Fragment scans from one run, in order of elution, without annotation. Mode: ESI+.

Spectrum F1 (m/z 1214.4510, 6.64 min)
{129.102, 999}  {120.080, 758}  {136.075, 723}  {284.122, 597}  {189.122, 390}  {110.071, 381}  {219.113, 319}  {226.154, 309}  {684.867, 300}  {369.216, 289}  {685.351, 256}  {649.592, 254}  {187.056, 230}  {183.148, 216}

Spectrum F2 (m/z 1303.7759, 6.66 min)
{284.128, 999}  {129.105, 754}  {120.083, 640}  {136.078, 465}  {189.128, 395}  {143.120, 357}  {656.358, 348}  {684.874, 310}  {730.652, 308}  {185.093, 303}  {203.107, 290}  {649.855, 290}  {226.122, 287}  {110.075, 286}

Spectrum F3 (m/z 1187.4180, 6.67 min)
{120.083, 999}  {129.105, 659}  {284.131, 623}  {136.080, 548}  {189.127, 376}  {730.896, 313}  {110.074, 293}  {649.607, 274}  {581.283, 259}  {171.113, 252}  {231.098, 240}  {226.158, 237}  {324.136, 231}  {912.836, 229}

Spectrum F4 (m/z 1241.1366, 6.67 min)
{129.105, 999}  {120.083, 997}  {110.074, 806}  {136.079, 752}  {284.129, 751}  {189.129, 356}  {197.078, 356}  {656.849, 323}  {324.134, 314}  {132.104, 307}  {102.055, 293}  {226.158, 288}  {173.129, 262}  {191.125, 257}

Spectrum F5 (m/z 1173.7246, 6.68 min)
{120.082, 999}  {129.104, 768}  {136.079, 528}  {397.218, 405}  {183.152, 281}  {219.116, 279}  {284.129, 278}  {631.841, 265}  {266.161, 251}  {110.073, 246}  {226.089, 244}  {324.133, 238}  {656.357, 228}  {203.107, 222}

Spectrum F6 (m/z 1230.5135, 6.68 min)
{120.083, 999}  {136.078, 977}  {129.104, 707}  {284.129, 688}  {201.128, 405}  {189.125, 344}  {217.136, 344}  {266.164, 320}  {183.153, 302}  {171.119, 272}  {110.073, 265}  {226.122, 255}  {684.883, 254}  {169.100, 251}

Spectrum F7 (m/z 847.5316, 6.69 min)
{129.109, 999}  {110.077, 699}  {120.087, 650}  {159.099, 602}  {136.082, 584}  {130.072, 369}  {185.101, 310}  {201.133, 261}  {213.169, 241}  {141.109, 187}  {185.174, 187}  {237.144, 168}  {183.159, 160}  {169.105, 156}

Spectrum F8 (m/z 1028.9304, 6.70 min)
{129.109, 999}  {110.077, 935}  {136.083, 757}  {159.098, 657}  {130.070, 571}  {500.262, 508}  {183.160, 472}  {120.086, 463}  {157.104, 425}  {213.101, 399}  {812.802, 380}  {173.138, 331}  {402.224, 281}  {813.144, 278}

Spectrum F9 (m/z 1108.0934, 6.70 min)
{129.109, 999}  {136.082, 962}  {120.087, 556}  {110.076, 431}  {159.100, 388}  {284.141, 356}  {813.483, 317}  {130.072, 312}  {235.125, 293}  {191.126, 273}  {200.117, 257}  {143.123, 252}  {189.130, 250}  {266.170, 248}

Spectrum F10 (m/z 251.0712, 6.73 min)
{149.022, 999}  {130.007, 224}  {195.009, 209}  {102.990, 199}  {121.003, 190}  {150.023, 161}  {186.106, 159}  {151.023, 156}  {196.085, 151}  {196.050, 149}  {166.000, 147}  {121.024, 144}  {185.987, 139}  {168.976, 131}

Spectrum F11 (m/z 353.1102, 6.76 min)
{195.010, 999}  {186.005, 561}  {204.015, 440}  {177.001, 342}  {167.994, 338}  {149.022, 309}  {130.008, 203}  {223.042, 151}  {225.038, 140}  {139.013, 101}  {102.993, 97}  {121.003, 89}  {196.012, 85}  {209.026, 85}

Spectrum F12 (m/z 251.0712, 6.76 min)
{149.022, 999}  {207.031, 238}  {152.962, 194}  {186.007, 171}  {225.040, 169}  {196.051, 168}  {102.992, 161}  {233.952, 151}  {99.041, 126}  {195.008, 126}  {170.990, 123}  {172.969, 121}  {179.000, 119}  {167.997, 113}

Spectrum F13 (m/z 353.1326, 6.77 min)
{195.023, 999}  {186.017, 478}  {204.027, 316}  {149.031, 184}  {168.006, 181}  {177.012, 147}  {121.011, 122}  {223.057, 115}  {130.019, 114}  {251.036, 81}  {205.046, 77}  {209.042, 74}  {93.994, 67}  {172.022, 58}

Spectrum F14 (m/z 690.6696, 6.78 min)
{110.077, 999}  {129.109, 802}  {120.088, 772}  {136.084, 478}  {237.146, 379}  {159.099, 286}  {209.114, 252}  {213.098, 214}  {284.139, 195}  {226.168, 193}  {166.070, 178}  {156.085, 177}  {185.174, 152}  {201.134, 145}

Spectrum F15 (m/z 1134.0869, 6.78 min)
{237.147, 999}  {110.077, 655}  {129.109, 629}  {156.085, 416}  {350.238, 345}  {120.088, 320}  {284.141, 273}  {451.290, 248}  {136.081, 234}  {166.068, 215}  {220.120, 215}  {266.179, 197}  {584.331, 193}  {209.148, 180}

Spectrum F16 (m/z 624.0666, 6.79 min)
{622.064, 999}  {540.035, 120}  {478.014, 57}

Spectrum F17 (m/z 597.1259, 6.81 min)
{299.061, 999}  {281.050, 628}  {317.066, 304}  {318.075, 219}  {149.024, 217}  {282.051, 203}  {251.025, 194}  {393.055, 151}  {300.063, 149}  {252.028, 145}  {129.102, 140}  {207.035, 139}  {301.080, 127}  {269.034, 124}

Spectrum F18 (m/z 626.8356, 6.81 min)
{624.031, 999}  {110.071, 350}  {623.036, 307}  {120.082, 296}  {625.036, 238}  {129.104, 231}  {541.001, 135}  {542.011, 135}  {207.122, 110}  {195.110, 108}  {414.964, 108}  {169.096, 107}  {141.102, 106}  {209.099, 102}

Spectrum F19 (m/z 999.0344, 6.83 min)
{129.100, 999}  {110.069, 950}  {284.115, 638}  {237.127, 582}  {136.072, 565}  {166.056, 434}  {201.119, 434}  {350.209, 389}  {120.077, 379}  {171.073, 355}  {138.050, 318}  {383.190, 316}  {185.160, 312}  {240.093, 306}

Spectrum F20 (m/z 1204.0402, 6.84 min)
{136.073, 999}  {120.079, 694}  {110.069, 486}  {129.100, 474}  {656.326, 407}  {102.054, 380}  {219.107, 376}  {284.119, 348}  {226.149, 325}  {121.080, 322}  {216.091, 308}  {183.147, 302}  {157.129, 284}  {266.154, 283}

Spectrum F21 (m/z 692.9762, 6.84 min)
{110.069, 999}  {129.099, 801}  {120.078, 728}  {136.073, 649}  {237.129, 407}  {166.059, 286}  {159.087, 277}  {213.082, 243}  {186.121, 222}  {209.098, 214}  {284.119, 203}  {156.073, 199}  {240.127, 191}  {226.150, 175}

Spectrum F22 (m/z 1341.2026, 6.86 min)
{129.102, 999}  {120.080, 803}  {110.071, 560}  {284.123, 558}  {684.866, 392}  {136.077, 369}  {189.123, 343}  {155.119, 281}  {186.094, 233}  {656.837, 233}  {656.585, 232}  {231.115, 227}  {152.056, 209}  {266.165, 209}

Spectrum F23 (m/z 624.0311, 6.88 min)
{622.029, 999}  {540.005, 142}  {477.989, 54}

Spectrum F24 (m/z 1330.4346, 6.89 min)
{120.080, 999}  {136.075, 866}  {284.122, 751}  {110.072, 576}  {129.102, 547}  {369.210, 434}  {684.851, 391}  {657.097, 351}  {157.135, 321}  {631.817, 314}  {245.076, 307}  {656.341, 300}  {713.127, 277}  {584.906, 270}

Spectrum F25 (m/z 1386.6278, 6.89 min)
{120.081, 999}  {129.102, 627}  {189.118, 557}  {136.075, 554}  {284.123, 500}  {397.207, 398}  {173.126, 391}  {730.893, 377}  {226.153, 369}  {631.828, 355}  {245.076, 343}  {197.074, 335}  {249.156, 330}  {731.147, 328}

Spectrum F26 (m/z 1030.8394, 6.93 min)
{159.090, 999}  {245.094, 655}  {344.162, 574}  {475.285, 543}  {120.081, 440}  {347.228, 408}  {574.355, 300}  {147.112, 287}  {542.229, 276}  {413.184, 264}  {129.102, 258}  {866.464, 257}  {104.053, 253}  {233.164, 253}

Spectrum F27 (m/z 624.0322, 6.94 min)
{622.030, 999}  {540.005, 132}  {558.015, 55}  {477.989, 50}

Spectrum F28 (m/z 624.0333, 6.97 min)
{622.030, 999}  {540.006, 111}  {477.988, 45}

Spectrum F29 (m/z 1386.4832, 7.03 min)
{244.093, 999}  {120.079, 909}  {129.104, 638}  {357.137, 602}  {136.077, 503}  {284.121, 493}  {242.150, 427}  {685.107, 423}  {302.212, 349}  {571.265, 349}  {357.172, 335}  {226.085, 311}  {470.223, 311}  {246.105, 309}

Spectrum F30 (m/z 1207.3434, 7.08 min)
{129.102, 999}  {136.079, 574}  {284.125, 566}  {120.080, 540}  {189.124, 437}  {219.115, 409}  {433.208, 388}  {226.155, 346}  {200.142, 315}  {460.249, 299}  {130.065, 289}  {226.118, 283}  {130.106, 281}  {213.084, 281}

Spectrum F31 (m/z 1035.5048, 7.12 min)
{159.091, 999}  {490.288, 701}  {120.080, 617}  {129.103, 567}  {344.163, 451}  {104.052, 441}  {245.094, 420}  {347.228, 370}  {707.308, 367}  {667.338, 300}  {136.076, 259}  {542.228, 225}  {316.170, 213}  {589.351, 213}

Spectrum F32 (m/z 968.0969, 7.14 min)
{129.102, 999}  {120.079, 878}  {159.091, 843}  {136.076, 751}  {130.065, 555}  {201.124, 470}  {400.170, 382}  {284.163, 380}  {240.139, 357}  {213.084, 348}  {183.149, 333}  {102.052, 329}  {227.100, 310}  {200.142, 305}

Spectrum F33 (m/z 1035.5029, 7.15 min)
{159.091, 999}  {120.081, 926}  {129.101, 768}  {136.075, 609}  {110.072, 487}  {344.163, 237}  {244.124, 231}  {130.064, 222}  {316.169, 209}  {242.184, 206}  {227.107, 196}  {574.238, 196}  {201.124, 193}  {428.218, 193}

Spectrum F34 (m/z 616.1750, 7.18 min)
{616.175, 999}  {557.161, 369}  {558.162, 148}  {614.175, 53}  {359.251, 48}  {558.007, 46}  {559.163, 44}  {120.081, 43}  {464.265, 38}  {162.020, 36}  {543.151, 34}  {243.742, 32}  {544.146, 32}  {477.238, 31}

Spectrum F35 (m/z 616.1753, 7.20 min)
{616.175, 999}  {557.162, 406}  {558.164, 171}  {614.182, 71}  {498.146, 47}  {555.171, 35}  {559.166, 26}  {556.164, 24}

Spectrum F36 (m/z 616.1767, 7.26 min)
{616.177, 999}  {557.163, 451}  {558.166, 145}  {614.180, 57}  {559.167, 38}  {498.148, 34}  {555.164, 26}

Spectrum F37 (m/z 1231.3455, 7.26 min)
{615.168, 999}  {616.170, 597}  {1231.343, 367}  {571.176, 210}  {617.175, 150}  {572.180, 101}  {120.080, 78}  {613.175, 77}  {597.158, 57}  {1229.349, 57}  {614.174, 54}  {542.139, 54}  {618.176, 49}  {110.071, 46}

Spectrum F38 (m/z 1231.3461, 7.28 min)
{615.167, 999}  {616.170, 626}  {1231.347, 309}  {571.178, 231}  {617.175, 159}  {572.182, 94}  {613.170, 68}  {120.081, 58}  {597.156, 57}  {614.179, 53}  {498.147, 49}  {1229.349, 45}  {618.183, 44}  {129.103, 43}

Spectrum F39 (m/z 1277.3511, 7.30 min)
{615.168, 999}  {616.171, 626}  {1231.344, 529}  {1232.347, 360}  {617.174, 269}  {571.176, 146}  {1233.347, 130}  {613.173, 79}  {572.180, 76}  {597.157, 73}  {614.181, 66}  {498.151, 65}  {1229.343, 64}  {1230.342, 58}

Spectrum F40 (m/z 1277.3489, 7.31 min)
{615.167, 999}  {616.172, 617}  {1231.347, 476}  {1232.350, 358}  {617.175, 247}  {571.175, 152}  {1233.352, 149}  {613.169, 109}  {572.182, 99}  {1229.349, 72}  {597.157, 64}  {1234.354, 49}  {614.179, 47}  {616.244, 45}

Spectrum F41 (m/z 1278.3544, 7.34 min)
{615.167, 999}  {616.171, 683}  {1231.344, 471}  {1232.345, 437}  {617.174, 260}  {571.177, 201}  {1233.352, 165}  {572.178, 106}  {613.167, 88}  {136.076, 83}  {498.149, 65}  {614.174, 58}  {1229.348, 50}  {129.101, 49}

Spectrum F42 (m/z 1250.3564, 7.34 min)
{616.171, 999}  {615.166, 729}  {1231.347, 540}  {617.180, 437}  {1232.344, 270}  {571.175, 213}  {129.103, 186}  {136.074, 167}  {1233.354, 142}  {120.083, 111}  {572.181, 107}  {614.179, 105}  {204.093, 81}  {613.177, 79}

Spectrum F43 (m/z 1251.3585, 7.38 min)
{616.171, 999}  {615.168, 789}  {1231.341, 482}  {617.176, 323}  {1232.349, 275}  {571.179, 185}  {1233.359, 179}  {120.080, 164}  {129.102, 137}  {618.175, 134}  {614.176, 115}  {226.119, 88}  {185.129, 88}  {613.171, 83}

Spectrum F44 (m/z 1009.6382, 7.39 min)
{136.076, 999}  {120.081, 946}  {129.102, 781}  {326.170, 750}  {794.400, 715}  {244.093, 624}  {315.128, 584}  {183.148, 503}  {454.226, 491}  {204.134, 471}  {907.485, 434}  {242.149, 388}  {284.196, 348}  {114.057, 331}

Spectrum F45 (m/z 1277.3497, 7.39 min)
{615.169, 999}  {616.173, 806}  {1231.348, 494}  {571.179, 365}  {1232.347, 277}  {129.102, 143}  {617.179, 136}  {1233.346, 129}  {314.116, 112}  {1230.351, 110}  {614.173, 104}  {613.173, 98}  {795.406, 95}  {794.401, 94}

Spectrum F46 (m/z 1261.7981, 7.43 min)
{326.171, 999}  {794.403, 771}  {204.133, 687}  {454.226, 636}  {315.130, 586}  {741.324, 572}  {631.338, 558}  {314.117, 553}  {907.489, 541}  {136.076, 499}  {183.149, 490}  {616.175, 470}  {129.103, 466}  {1020.567, 409}

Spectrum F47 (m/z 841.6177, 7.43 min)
{120.081, 999}  {616.172, 834}  {136.075, 820}  {129.101, 697}  {284.196, 523}  {326.171, 428}  {617.177, 411}  {794.408, 318}  {240.135, 300}  {110.072, 290}  {183.149, 288}  {244.091, 284}  {185.128, 260}  {242.149, 260}

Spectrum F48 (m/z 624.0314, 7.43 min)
{622.029, 999}  {540.005, 133}  {477.988, 58}  {558.015, 49}

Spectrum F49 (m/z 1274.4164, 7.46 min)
{616.173, 999}  {615.167, 918}  {1231.354, 616}  {204.132, 429}  {1232.348, 408}  {129.100, 327}  {120.080, 299}  {315.125, 295}  {244.090, 236}  {794.399, 233}  {617.179, 230}  {326.170, 226}  {242.145, 225}  {187.071, 218}

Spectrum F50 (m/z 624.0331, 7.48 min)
{622.029, 999}  {540.006, 105}  {477.988, 57}  {558.017, 40}

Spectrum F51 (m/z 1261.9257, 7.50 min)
{326.170, 999}  {631.339, 686}  {314.116, 668}  {525.263, 577}  {454.224, 558}  {794.401, 535}  {136.076, 528}  {907.492, 493}  {129.102, 481}  {204.134, 479}  {1020.564, 412}  {591.275, 400}  {120.081, 396}  {795.406, 389}

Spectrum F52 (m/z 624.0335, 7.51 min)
{622.029, 999}  {540.005, 126}  {477.989, 62}

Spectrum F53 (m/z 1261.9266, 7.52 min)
{326.168, 999}  {120.079, 564}  {631.334, 515}  {129.102, 477}  {794.402, 477}  {314.114, 438}  {204.134, 420}  {136.075, 368}  {1092.608, 362}  {315.126, 352}  {616.174, 344}  {908.489, 303}  {278.112, 300}  {183.147, 290}

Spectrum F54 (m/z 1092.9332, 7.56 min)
{302.080, 999}  {120.081, 920}  {484.252, 712}  {644.279, 689}  {320.089, 598}  {415.164, 595}  {129.102, 451}  {284.069, 408}  {562.215, 402}  {772.340, 366}  {433.175, 350}  {243.134, 324}  {258.105, 318}  {485.254, 313}

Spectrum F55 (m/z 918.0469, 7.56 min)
{129.102, 999}  {120.080, 965}  {136.075, 715}  {183.151, 415}  {326.172, 351}  {157.132, 335}  {242.147, 325}  {159.091, 316}  {185.167, 306}  {201.123, 304}  {244.092, 299}  {617.172, 264}  {110.070, 261}  {173.126, 251}

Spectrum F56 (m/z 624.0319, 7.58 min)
{622.029, 999}  {540.004, 118}  {477.988, 51}  {558.015, 41}

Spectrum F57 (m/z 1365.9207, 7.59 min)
{484.250, 999}  {302.081, 786}  {415.161, 675}  {644.279, 482}  {320.090, 457}  {433.173, 439}  {761.311, 347}  {562.216, 302}  {284.069, 278}  {485.252, 257}  {120.080, 221}  {272.170, 221}  {772.337, 195}  {645.280, 181}

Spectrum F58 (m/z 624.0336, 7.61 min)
{622.029, 999}  {540.005, 129}  {477.988, 52}

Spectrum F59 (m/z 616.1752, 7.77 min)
{616.175, 999}  {557.162, 524}  {558.165, 145}  {614.180, 110}  {555.169, 36}  {559.163, 34}  {498.151, 34}  {497.151, 22}

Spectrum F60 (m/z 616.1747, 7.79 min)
{616.175, 999}  {557.162, 345}  {558.165, 133}  {614.179, 78}  {498.146, 48}  {555.163, 42}  {543.147, 23}  {136.063, 21}  {559.167, 21}  {560.175, 18}  {539.998, 16}  {497.141, 16}  {556.171, 15}

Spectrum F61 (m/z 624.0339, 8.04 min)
{622.029, 999}  {540.005, 115}  {477.989, 42}

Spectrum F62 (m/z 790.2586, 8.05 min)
{129.100, 999}  {136.076, 846}  {120.081, 611}  {226.118, 471}  {185.163, 453}  {332.130, 396}  {200.141, 378}  {110.072, 360}  {215.147, 347}  {251.101, 321}  {159.091, 316}  {212.100, 310}  {231.096, 310}  {130.067, 305}

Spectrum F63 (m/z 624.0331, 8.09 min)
{622.029, 999}  {540.005, 127}  {477.988, 54}  {558.014, 50}

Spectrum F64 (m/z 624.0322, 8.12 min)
{622.029, 999}  {540.005, 146}  {477.988, 53}  {558.014, 43}

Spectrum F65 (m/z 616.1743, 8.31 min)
{616.175, 999}  {557.161, 412}  {558.166, 134}  {498.146, 80}  {555.170, 75}  {558.259, 60}  {95.082, 60}  {543.148, 58}  {614.184, 57}  {212.987, 52}  {417.465, 52}  {136.065, 51}  {393.988, 49}  {437.075, 49}

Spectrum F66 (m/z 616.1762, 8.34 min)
{616.176, 999}  {557.161, 561}  {558.165, 147}  {337.271, 105}  {558.026, 97}  {232.916, 78}  {282.983, 76}  {614.174, 70}  {384.739, 64}  {135.927, 59}  {506.239, 58}  {152.060, 57}  {322.213, 57}  {313.841, 55}

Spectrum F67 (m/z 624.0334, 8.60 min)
{622.029, 999}  {540.006, 123}  {558.014, 52}  {477.988, 49}

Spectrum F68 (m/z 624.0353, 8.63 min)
{622.029, 999}  {540.005, 129}  {477.989, 64}  {558.015, 47}

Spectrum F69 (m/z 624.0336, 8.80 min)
{622.029, 999}  {540.005, 128}  {477.988, 60}  {558.015, 43}

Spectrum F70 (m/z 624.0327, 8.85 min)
{622.028, 999}  {540.005, 111}  {477.988, 60}  {558.013, 44}

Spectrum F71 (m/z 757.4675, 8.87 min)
{757.470, 999}  {184.073, 297}  {129.100, 79}  {367.161, 49}  {133.086, 48}  {120.080, 43}  {512.263, 43}  {110.068, 39}  {181.106, 39}  {240.148, 39}  {439.293, 35}  {302.098, 35}  {124.998, 34}  {417.239, 31}

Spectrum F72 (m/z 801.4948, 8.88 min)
{801.494, 999}  {120.083, 169}  {129.102, 158}  {136.073, 81}  {160.094, 74}  {226.114, 74}  {284.297, 73}  {136.094, 70}  {255.147, 66}  {438.296, 66}  {634.358, 66}  {157.136, 62}  {143.119, 61}  {258.107, 59}

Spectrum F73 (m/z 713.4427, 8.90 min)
{713.443, 999}  {136.077, 29}  {476.205, 26}  {396.778, 23}  {247.155, 22}  {449.724, 22}  {339.172, 22}  {622.608, 22}  {448.313, 21}  {165.096, 21}  {450.711, 21}  {167.092, 21}  {457.267, 21}  {486.940, 21}

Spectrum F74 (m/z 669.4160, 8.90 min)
{669.418, 999}  {622.027, 578}  {623.030, 143}  {540.011, 71}  {624.036, 50}  {558.012, 27}

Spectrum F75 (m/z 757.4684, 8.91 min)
{757.469, 999}  {184.073, 789}  {129.101, 102}  {215.145, 83}  {120.080, 79}  {185.071, 73}  {460.280, 72}  {539.960, 65}  {438.294, 64}  {610.337, 58}  {400.228, 56}  {136.078, 54}  {312.171, 54}  {160.093, 53}

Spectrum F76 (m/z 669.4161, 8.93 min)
{669.418, 999}  {622.028, 597}  {623.029, 177}  {540.003, 72}  {624.025, 49}  {245.934, 38}  {351.956, 33}  {558.010, 30}  {270.167, 29}  {392.380, 28}  {401.062, 27}  {477.984, 26}  {484.023, 25}  {510.591, 24}

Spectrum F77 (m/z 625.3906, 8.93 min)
{622.028, 999}  {623.031, 309}  {625.391, 302}  {540.005, 142}  {477.990, 63}  {541.006, 60}  {393.968, 57}  {558.015, 56}  {475.993, 40}

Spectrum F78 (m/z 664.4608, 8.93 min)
{622.028, 999}  {133.086, 138}  {277.215, 131}  {623.026, 124}  {233.189, 98}  {558.026, 87}  {540.005, 74}  {147.078, 71}  {477.993, 66}  {321.247, 64}  {177.111, 64}  {121.064, 63}  {278.221, 60}  {167.111, 54}

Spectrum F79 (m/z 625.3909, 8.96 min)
{622.029, 999}  {623.030, 346}  {540.004, 160}  {625.391, 114}  {477.987, 73}  {558.015, 53}  {415.970, 50}  {541.007, 48}  {393.969, 46}

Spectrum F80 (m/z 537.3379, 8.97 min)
{537.338, 999}  {425.208, 66}  {363.289, 59}  {269.058, 43}  {270.985, 41}  {413.757, 41}  {475.247, 41}  {436.709, 41}  {215.956, 40}  {145.073, 39}  {199.018, 39}  {445.178, 38}  {177.113, 37}  {184.075, 37}

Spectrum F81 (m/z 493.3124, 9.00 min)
{493.313, 999}  {184.071, 148}  {446.153, 120}  {260.105, 84}  {191.032, 83}  {259.120, 74}  {218.058, 71}  {320.968, 66}  {448.149, 66}  {205.053, 65}  {323.034, 62}  {442.156, 62}  {423.123, 58}  {360.163, 53}

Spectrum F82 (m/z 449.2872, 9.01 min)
{449.286, 999}  {255.208, 101}  {181.049, 94}  {337.167, 93}  {405.161, 81}  {447.286, 73}  {428.138, 69}  {430.167, 69}  {141.003, 67}  {133.000, 65}  {421.132, 64}  {446.144, 56}  {132.012, 55}  {157.102, 55}

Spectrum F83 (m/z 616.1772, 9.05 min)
{616.174, 999}  {557.159, 413}  {254.106, 165}  {537.303, 156}  {460.772, 152}  {558.165, 147}  {343.222, 140}  {358.149, 138}  {153.077, 136}  {534.032, 132}  {270.906, 130}  {423.199, 130}  {439.176, 125}  {185.070, 123}

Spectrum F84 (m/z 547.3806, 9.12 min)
{547.380, 999}  {459.213, 117}  {184.075, 114}  {543.856, 109}  {97.994, 98}  {375.400, 84}  {377.146, 83}  {233.062, 82}  {141.164, 81}  {265.176, 81}  {291.962, 78}  {123.083, 77}  {510.012, 77}  {374.899, 76}

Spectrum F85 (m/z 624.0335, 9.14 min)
{622.030, 999}  {540.005, 139}  {558.016, 49}  {477.989, 41}  {393.968, 40}

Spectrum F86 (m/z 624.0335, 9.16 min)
{622.029, 999}  {540.005, 131}  {477.988, 60}  {558.016, 40}  {393.969, 40}

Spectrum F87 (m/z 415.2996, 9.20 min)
{415.300, 999}  {188.011, 203}  {153.003, 192}  {113.975, 141}  {214.015, 132}  {358.062, 130}  {228.045, 123}  {331.224, 121}  {366.925, 121}  {265.920, 119}  {300.063, 119}  {146.961, 118}  {229.880, 118}  {107.082, 114}

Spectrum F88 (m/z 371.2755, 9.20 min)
{371.275, 999}  {247.931, 153}  {280.817, 135}  {336.414, 133}  {119.086, 127}  {241.852, 123}  {289.981, 123}  {174.903, 122}  {210.073, 122}  {131.989, 118}  {331.832, 118}  {135.972, 116}  {159.998, 116}  {184.079, 116}

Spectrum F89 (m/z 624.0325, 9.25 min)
{622.029, 999}  {540.005, 133}  {558.015, 63}  {477.987, 57}

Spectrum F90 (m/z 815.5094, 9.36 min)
{815.512, 999}  {129.100, 181}  {136.075, 180}  {173.129, 145}  {120.081, 140}  {349.191, 138}  {616.241, 122}  {305.108, 117}  {741.307, 117}  {344.152, 111}  {115.088, 109}  {469.203, 105}  {467.292, 104}  {471.708, 104}

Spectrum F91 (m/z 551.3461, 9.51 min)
{551.346, 999}  {184.070, 226}  {341.300, 63}  {127.035, 58}  {185.073, 56}  {443.255, 55}  {461.258, 55}  {285.953, 53}  {164.102, 49}  {104.104, 47}  {419.165, 47}  {289.151, 47}  {227.121, 42}  {466.251, 42}

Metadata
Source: Homo sapiens
Acquired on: maXis
Material: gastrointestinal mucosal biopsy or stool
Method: aqueous extract, maXis
Project: Human dataset
MassIVE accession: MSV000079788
